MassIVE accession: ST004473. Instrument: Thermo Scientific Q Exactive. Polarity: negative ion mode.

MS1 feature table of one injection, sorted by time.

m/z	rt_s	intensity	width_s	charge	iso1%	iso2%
245.097	1012	1.3e5	2	-	-	-
232.925	1012	6.8e4	10	-	-	-
156.001	1013	2.2e5	81	-	-	-
132.057	1013	3.9e4	11	-	-	-
162.940	1013	2.6e5	13	-	-	-
270.003	1013	1.5e5	35	-	-	-
145.098	1013	5.4e4	78	-	-	-
157.053	1014	3.9e5	2	-	-	-
91.031	1014	3.9e4	8	-	-	-
116.960	1014	2.6e5	11	-	-	-
82.030	1014	7.6e4	92	-	-	-
116.035	1014	5.7e4	13	-	-	-
334.838	1015	7.5e4	7	-	-	-
139.976	1015	6.1e4	10	-	-	-
161.944	1015	5.9e4	11	-	-	-
292.828	1015	4.4e4	7	-	-	-
92.025	1015	4.4e4	6	-	-	-
117.955	1015	4.3e4	14	-	-	-
124.052	1015	3.5e4	8	-	-	-
96.939	1016	1.8e5	5	-	-	-
94.951	1016	1.2e5	9	-	-	-
296.882	1016	9.4e4	8	-	-	-
95.986	1016	6.9e4	10	-	-	-
270.935	1016	6.3e4	10	-	-	-
428.857	1016	4.2e4	8	-	-	-
330.956	1016	3.7e4	6	-	-	-
160.949	1016	3.8e5	11	-	-	-
256.947	1016	1.6e5	9	-	-	-
292.924	1016	1.4e5	11	-	-	-
232.902	1016	1.4e5	15	-	-	-
271.999	1016	6.3e4	28	-	-	-
134.926	1016	5.9e4	9	-	-	-
141.070	1017	2.8e5	3	-	-	-
294.903	1017	2.6e5	14	-	-	-
212.957	1017	2.3e5	9	-	-	-
252.893	1017	2.1e5	8	-	-	-
330.880	1017	1.2e5	13	-	-	-
230.913	1017	1.2e5	9	-	-	-
238.859	1017	1.2e5	7	-	-	-
216.994	1017	7.6e4	11	-	-	-
157.005	1017	7.6e4	13	-	-	-
107.036	1017	6.1e4	11	-	-	-
143.970	1017	5.4e4	13	-	-	-
91.030	1017	5.3e4	6	-	-	-
100.004	1017	5.0e4	160	-	-	-
270.849	1017	4.5e4	5	-	-	-
336.818	1017	3.9e4	7	-	-	-
210.882	1017	3.6e4	6	-	-	-
120.057	1017	3.5e4	13	-	-	-
157.053	1017	4.2e5	2	-	-	-
140.963	1017	3.3e5	4	-	-	-
196.926	1017	1.3e5	9	-	-	-
160.968	1017	9.5e4	10	-	-	-
296.901	1017	5.3e4	9	-	-	-
298.862	1017	4.5e4	7	-	-	-
72.969	1017	3.9e4	12	-	-	-
93.046	1017	3.7e4	16	-	-	-
358.800	1017	3.6e4	5	-	-	-
112.986	1018	2.3e5	213	-	-	-
290.935	1018	8.3e4	8	-	-	-
94.951	1018	1.1e5	3	-	-	-
196.945	1018	9.5e4	11	-	-	-
116.978	1018	8.2e4	13	-	-	-
78.937	1018	5.0e4	3	-	-	-
320.844	1018	4.3e4	6	-	-	-
158.925	1018	4.2e4	5	-	-	-
318.864	1019	2.2e5	6	-	-	-
194.908	1019	1.8e5	5	-	-	-
97.000	1019	1.6e5	3	-	-	-
276.854	1019	1.2e5	6	-	-	-
132.946	1019	5.2e4	10	-	-	-
272.895	1019	4.8e4	6	-	-	-
282.888	1019	4.7e4	5	-	-	-
159.973	1019	4.7e4	8	-	-	-
159.053	1019	4.3e4	10	-	-	-
138.942	1019	3.5e4	3	-	-	-
130.061	1020	1.9e5	315	-	-	-
342.826	1020	7.8e4	5	-	-	-
86.025	1020	7.3e4	319	-	-	-
412.883	1020	4.8e4	6	-	-	-
157.986	1020	4.2e4	9	-	-	-
139.995	1020	4.0e4	9	-	-	-
314.906	1020	2.4e5	6	-	-	-
280.908	1020	1.3e5	6	-	-	-
312.917	1020	5.6e4	5	-	-	-
320.863	1020	4.9e4	6	-	-	-
424.829	1020	4.6e4	3	-	-	-
338.867	1020	4.1e4	5	-	-	-
216.929	1021	2.0e5	6	-	-	-
214.940	1021	1.9e5	6	-	-	-
96.939	1021	1.6e5	5	-	-	-
238.917	1021	1.3e5	6	-	-	-
222.885	1021	9.8e4	6	-	-	-
198.963	1021	7.6e4	6	-	-	-
304.870	1021	6.9e4	6	-	-	-
358.857	1021	6.5e4	5	-	-	-
322.893	1021	6.0e4	5	-	-	-
180.977	1021	6.0e4	6	-	-	-
154.940	1021	5.6e4	8	-	-	-
378.886	1021	5.1e4	5	-	-	-
